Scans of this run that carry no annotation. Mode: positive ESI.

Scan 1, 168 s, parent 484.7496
110.0712:999 428.8526:601 446.8649:509 368.8870:439 120.0797:392 129.1017:236 235.1164:230 195.0871:190 363.1760:188 257.1433:166 400.1637:163 285.1376:148 350.8710:143 167.0913:133 225.1004:119 84.0826:117 292.9010:111 464.8787:103 166.0602:102 332.8710:97 386.8967:95 196.0908:89 282.1193:88 410.8386:85 187.1108:84 70.0655:83 382.1513:82 197.1022:73

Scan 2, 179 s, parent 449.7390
120.0810:999 446.2615:173 191.1191:163 248.1603:151 121.0843:107 147.1134:88 171.1136:79 349.2037:78 207.1143:63 181.0969:59 447.2628:57 103.0532:56 282.1494:52 219.1121:51 110.0718:41 70.0661:39 130.0859:38 331.1966:37 428.8510:36 129.1018:36 288.1316:33 414.8676:32 84.0815:31 235.1091:31

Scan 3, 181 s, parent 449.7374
120.0810:999 446.2608:133 191.1176:132 207.1123:98 248.1581:81 102.0931:64 121.0856:63 171.1129:58 147.1134:52 368.8884:51 446.8592:50 129.1033:50 84.0810:46 428.8509:45 70.0670:44 219.1136:43 103.0544:42 181.0997:42 110.0703:37 349.2181:37 159.0764:36 414.8433:35 130.0867:32 208.1174:32 341.2376:31 199.1058:31 120.0509:31 262.9256:31

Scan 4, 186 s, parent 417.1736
417.1758:999 120.0808:132 129.1018:81 202.1086:74 156.0831:57 253.1270:51 213.0755:50 84.0797:42 110.0703:41 368.8781:39 103.0538:29 102.0931:29 199.1055:27 378.8695:26 176.1129:25 230.1528:25 360.3712:22

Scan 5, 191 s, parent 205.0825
164.0422:999 163.0349:154 174.9862:118 165.0459:63 138.9660:60 131.0611:56 166.0387:38 84.9621:31

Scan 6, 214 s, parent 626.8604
624.0347:999 623.0307:377 120.0811:167 625.0388:130 129.1023:124 233.1645:92 624.8657:91 110.0704:89 542.0118:81 625.3577:61 159.0910:58 622.0270:57 541.0096:51 136.0775:47 261.1595:42 84.0441:41 477.9987:41 84.0801:36 155.0770:34

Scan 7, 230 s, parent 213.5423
212.0353:999 84.9598:766 108.0448:631 92.0502:546 170.0529:423 198.0189:248 133.9842:236 156.0125:234 172.0883:213 180.0086:206 161.0480:197 172.9688:197 194.0242:191 140.0184:162 88.9939:125 132.0575:121 142.9832:119 113.0029:108 130.9341:103

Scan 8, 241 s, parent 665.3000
665.3000:999 129.1039:160 136.0768:146 86.0968:113 120.0820:97 663.2867:92 84.0817:87 110.0717:85 237.1309:80 104.0507:75 662.3438:71 622.0329:60 166.0605:59 240.1389:52 272.1638:49

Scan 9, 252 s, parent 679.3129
679.3168:999 129.1021:66 120.0818:40 84.0798:38 110.0713:37 677.3133:31 185.0866:27 136.0783:22 155.0800:22

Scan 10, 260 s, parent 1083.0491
1083.0494:999 427.2301:614 409.2176:260 129.1029:205 226.1170:194 243.1436:121 410.2087:108 86.0964:100 949.9965:83 356.1975:82 950.4941:81 132.0761:79 1075.0343:73 428.2325:65 950.9963:65 892.4753:63 330.1646:62 836.9362:62 779.8939:60 314.1838:59 941.9913:57 227.1738:57 728.8775:57 221.0993:56 110.0715:55

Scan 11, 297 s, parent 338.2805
338.2810:999 226.1557:337 308.9084:168 294.9176:152 166.1328:83 227.1603:73 290.8956:55 310.9113:51 142.0867:43 276.9112:41 314.9281:37 272.8892:36 296.9207:36 312.9297:34

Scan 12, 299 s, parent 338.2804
338.2813:999 226.1546:446 308.9121:105 142.0839:104 312.9271:94 294.9186:81 303.1496:61 270.9180:57 331.2188:49

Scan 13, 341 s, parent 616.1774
616.1774:999 557.1631:269 558.1677:105 614.1813:83 555.1685:20 559.1703:19 498.1522:16 540.0054:13 556.1726:10

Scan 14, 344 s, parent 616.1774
616.1774:999 557.1641:322 558.1667:128 614.1819:69 559.1712:22 555.1686:21 498.1516:13 556.1716:11

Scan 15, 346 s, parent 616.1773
616.1777:999 557.1644:344 558.1669:133 614.1820:71 555.1677:25 559.1699:23 498.1507:15 556.1705:11

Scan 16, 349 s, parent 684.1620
656.1695:999 594.1694:540 521.1414:488 657.1729:486 595.1715:236 522.1426:216 612.1829:128 579.1452:86 654.1721:76 638.1531:71 539.1471:64 658.1838:58 613.1793:51 592.1772:50 596.1704:47 580.1490:43 499.1572:41 616.1767:38 523.1453:38 639.1589:36 535.1627:35 550.1744:34 498.1505:30

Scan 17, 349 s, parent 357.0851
337.0717:999 97.9687:461 325.0753:395 133.9897:372 115.9786:261 262.9257:234 329.0643:185 290.8984:134 346.0718:130 286.8845:118 272.8888:111

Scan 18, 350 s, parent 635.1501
616.1775:999 617.1815:535 557.1672:149 633.1771:116 632.1858:106 635.1566:89 614.1830:82 618.1796:80 558.1642:49 616.0892:42 615.1876:41 437.1999:38 604.1489:34 631.1274:30

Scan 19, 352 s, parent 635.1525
616.1761:999 617.1815:371 632.1761:108 618.1835:97 557.1637:91 558.1693:63 633.1833:55 614.1858:52 573.1549:30

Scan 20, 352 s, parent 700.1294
672.1347:999 690.1431:694 184.0735:665 673.1381:400 691.1502:208 688.1518:86 654.1186:74 663.6297:73 644.0117:66 674.1389:65 670.1373:64 663.1483:64 604.1484:45 616.1677:39 692.1539:39 673.0602:38 632.1575:35 628.1312:33

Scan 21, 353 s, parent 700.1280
672.1331:999 690.1440:910 184.0735:668 691.1441:500 673.1373:495 674.1357:152 663.6330:142 670.1428:120 692.1535:118 663.1321:89 654.1191:82 655.1240:61 628.1503:58 644.0178:52 124.9989:48 664.1378:43 618.1519:39 185.0793:37 688.1423:37 632.1407:36 633.1627:35 627.1320:33

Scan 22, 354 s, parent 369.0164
337.0725:999 97.9675:473 346.0783:465 325.0733:299 329.0626:259 85.0289:233 133.9896:212 115.9780:173 336.0736:140 328.0740:140 316.0669:126 324.0699:71 329.0305:71 310.9077:70

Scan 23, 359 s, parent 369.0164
337.0735:999 115.9790:427 97.9678:384 325.0745:294 346.0792:283 329.0594:180 133.9882:142 216.9779:108

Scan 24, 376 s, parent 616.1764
616.1781:999 557.1637:273 558.1676:104 614.1766:77 572.1528:31 555.1729:22 540.0007:21 559.1655:17 573.1542:16 184.0750:14 556.1652:14 475.9897:12 498.1564:11 393.9682:11 455.9810:9 104.1075:8 477.9969:8

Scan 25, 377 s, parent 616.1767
616.1771:999 557.1644:299 558.1618:130 614.1780:90 572.1553:30 539.9991:25 555.1660:21 498.1672:21 184.0740:18 573.1599:17 559.1732:17 393.9622:12 475.9995:10 477.9861:9

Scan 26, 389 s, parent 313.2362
313.2343:999 184.0735:169 104.1071:93 154.9417:88 131.0012:73 292.9072:71 232.9347:67 269.9168:62 162.9480:62 210.9634:62 121.1057:56 125.0011:56 198.9685:55 272.8850:52

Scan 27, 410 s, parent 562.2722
283.2639:999 284.2668:244 482.3162:85 391.2117:45 244.0875:35 324.0460:34 405.2226:34

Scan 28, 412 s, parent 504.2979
283.2641:999 504.2960:213 284.2680:206 102.0913:112 380.3152:63

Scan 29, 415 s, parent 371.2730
371.2771:999 216.9794:167 180.9570:139 198.9701:125 264.2688:118 362.2607:77 190.9657:74 258.0424:68 184.0759:52 240.0314:47 162.9462:46 136.9317:39 154.9432:36 95.0881:36 172.9526:31 104.1085:26 265.2737:25 330.2365:23 247.9325:23 86.0985:20 283.2658:19

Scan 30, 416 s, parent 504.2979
283.2636:999 504.2965:250 284.2679:195 102.0919:86 380.3160:61

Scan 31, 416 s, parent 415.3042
415.3048:999 371.7711:133 264.2677:102 216.9792:101 198.9689:97 337.2041:94 184.0733:90 253.1428:83 371.2648:69 258.0423:68 362.2611:68 380.7690:55 362.7583:55 265.2733:44 180.9552:41 104.1055:37 345.2137:33 240.0257:30 339.2280:30 83.0857:28

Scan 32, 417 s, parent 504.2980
283.2645:999 504.2974:210 284.2675:183 102.0920:133 380.3119:58 433.1935:51 283.2050:33 451.2026:31

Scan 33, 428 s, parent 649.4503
649.4499:999 184.0741:507 647.7001:109 647.1923:70 509.3831:57 647.3798:42

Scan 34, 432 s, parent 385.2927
385.2934:999 283.2630:507 337.2074:180 284.2694:146 163.0176:102 355.2170:75 184.0753:67 303.1877:58 125.0013:55 232.9295:51 329.2077:50 104.1082:48

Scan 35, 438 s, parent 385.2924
385.2934:999 337.2077:289 283.2653:123 163.0176:120 303.1852:94 284.2728:75 309.1731:61 311.1882:60 184.0749:57 125.0013:55 86.0994:50 297.2834:49

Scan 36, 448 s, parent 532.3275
311.2953:999 532.3287:377 312.2991:271 102.0911:106 408.3431:103 409.3518:43 313.3032:36

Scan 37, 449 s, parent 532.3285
311.2953:999 532.3277:336 312.2990:235 102.0914:95 408.3458:78

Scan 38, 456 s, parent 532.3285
311.2949:999 532.3294:379 312.2964:213 102.0911:96 408.3428:74 409.3477:39 313.2995:37 184.0753:34 146.9732:30

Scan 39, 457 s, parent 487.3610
487.3618:999 371.2672:101 362.2616:67 380.2711:47 264.2682:42 216.9766:38 362.7601:32 258.0410:31 371.7685:31 184.0731:31 198.9684:30 180.9603:24 86.0966:18 104.1092:10 162.9477:9 240.0292:9 436.2144:8 253.1432:8 313.2112:7 239.1370:7 276.0521:7 248.1469:7 363.2613:7 373.2618:7 364.2613:7 389.2807:6 252.1517:6 257.1539:6

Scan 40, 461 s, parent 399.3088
399.3090:999 337.2060:286 311.2947:266 184.0726:117 163.0159:82 311.1912:73 319.1942:71 338.2128:69 86.0958:64 125.0007:64 216.9794:51 264.2734:48 331.2186:44 355.2175:43 320.1949:41 329.2067:36 228.9780:29 339.2171:29 312.2987:28 256.0020:28 357.2372:26 166.0619:25 190.9698:24 181.0264:23 317.1793:23 313.3071:21 118.9230:20 361.2104:20

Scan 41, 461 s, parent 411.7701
371.2671:999 362.2610:793 264.2686:670 198.9681:557 337.2055:514 216.9791:410 371.7691:346 180.9580:287 258.0428:287 362.7658:283 184.0746:278 86.0962:224 345.2118:184 380.2690:170 338.2079:151 341.1751:149 162.9482:148 265.2729:145 319.1941:142 124.9995:135 363.2223:127 163.0168:124 410.2462:109 104.1045:101 253.1431:97 355.2127:91 190.9611:88 380.7787:83

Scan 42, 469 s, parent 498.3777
371.2658:999 362.2598:622 371.7680:579 264.2692:504 362.7608:341 380.2694:316 380.7718:210 198.9662:194 216.9799:193 258.0416:187 372.2706:186 184.0750:169 180.9588:166 265.2746:128 253.1443:112 363.2670:96 240.0320:94 162.9506:82 436.2189:77 261.1544:68 381.2716:62 389.7799:60 86.0983:57 252.1497:55 136.9304:54 257.1514:47 441.2100:42 248.1491:41

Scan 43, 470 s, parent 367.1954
367.1938:999 264.2679:155 198.9669:140 216.9786:100 267.0928:76 362.2551:76 258.0446:73 162.9478:67 169.0541:67 184.0758:67 155.0352:57 163.0475:56 180.9574:52 237.0785:52

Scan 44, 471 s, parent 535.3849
371.2660:999 362.2612:440 371.7675:390 380.2693:319 264.2684:270 362.7628:177 258.0428:172 380.7720:172 337.2046:125 198.9692:112 216.9794:104 248.1455:85 184.0734:83 372.2720:76 436.2133:59 502.3333:57 261.1597:57 497.2825:53 389.2740:48 381.2762:45 372.7696:43 240.0302:40 162.9464:39 86.0985:39 391.7812:37 498.2854:37 276.0539:37 180.9542:34

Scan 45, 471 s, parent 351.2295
184.0741:999 264.2697:713 124.9998:240 265.2706:126 86.0955:121 185.0767:59 331.2107:54 82.0646:40

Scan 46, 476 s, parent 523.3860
371.2666:999 362.2610:575 371.7668:467 380.2704:370 362.7617:292 264.2685:246 380.7725:170 258.0428:156 198.9682:122 216.9784:116 311.2939:108 184.0736:100 372.2678:87 180.9572:79 240.0321:73 436.2158:73 265.2735:67 276.0540:60 389.2710:49 363.2660:47 381.2720:46 86.0961:46 261.1557:44 162.9466:44 248.1449:40 253.1493:33 364.2531:32 104.1072:31

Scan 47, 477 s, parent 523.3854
371.2659:999 371.7674:446 362.2605:413 380.2703:336 264.2701:276 362.7648:247 216.9798:156 380.7700:155 184.0741:143 198.9684:134 372.2714:129 258.0403:122 311.2965:93 180.9572:81 265.2751:72 436.2126:68 240.0279:67 261.1522:66 371.2229:56 104.1080:49 418.2064:49 363.2607:49 343.1848:48 239.1450:46 244.1394:45 381.2705:40 162.9466:39 86.0970:38

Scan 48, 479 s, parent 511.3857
371.2654:999 362.2603:604 371.7659:491 380.2701:340 264.2697:283 380.7726:254 362.7622:225 216.9779:184 198.9673:180 258.0400:164 372.2667:121 180.9583:120 184.0729:118 436.2138:88 162.9465:82 363.2641:80 253.1462:76 265.2708:70 240.0321:69 248.1451:66 389.2737:66 104.1061:52 362.2173:46 382.7747:46 239.1407:43 257.1472:42 86.0962:40 437.2152:39

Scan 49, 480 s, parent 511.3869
371.2650:999 362.2596:543 371.7680:453 380.2693:326 362.7605:305 264.2697:252 216.9810:171 380.7714:164 258.0404:133 198.9667:111 372.2694:107 363.2643:101 180.9569:97 248.1480:78 184.0719:75 86.0965:56 436.2137:54 240.0320:48 265.2711:46 162.9460:38 373.2610:38 389.7798:36 381.2722:34 418.2055:34 257.1520:33 502.5023:32 104.1078:30 363.7576:30

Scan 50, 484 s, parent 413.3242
413.3244:999 337.2038:563 311.2972:333 371.2653:283 216.9813:202 198.9695:201 264.2725:194 371.7671:167 355.2149:149 124.9988:143 184.0748:128 362.2568:127 338.2128:124 258.0416:121 180.9575:119 319.1963:118 163.0168:116 362.7654:111 312.2976:85 162.9458:85 380.2686:81 345.2155:79 363.2189:76 339.2229:54 248.1484:49 380.7739:47 343.1917:42 154.9445:40

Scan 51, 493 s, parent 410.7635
337.2057:999 216.9775:313 338.2072:288 371.2634:281 180.9570:257 184.0731:233 264.2682:228 355.2151:225 362.2642:217 198.9679:215 86.0973:203 362.7643:176 163.0157:171 319.1944:165 371.7675:154 258.0425:153 124.9991:145 162.9470:115 240.0356:110 380.2687:102 154.9427:87 345.2078:87 339.2241:85 95.0844:81 356.2190:73 311.2898:72 338.1690:68 341.1893:62

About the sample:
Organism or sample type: Mus musculus
Instrument: impact
Preparation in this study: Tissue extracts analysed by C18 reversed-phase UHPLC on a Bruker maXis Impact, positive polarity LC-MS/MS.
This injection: method: C18 RP-UHPLC positive maXis Impact; material: vagina
Keywords: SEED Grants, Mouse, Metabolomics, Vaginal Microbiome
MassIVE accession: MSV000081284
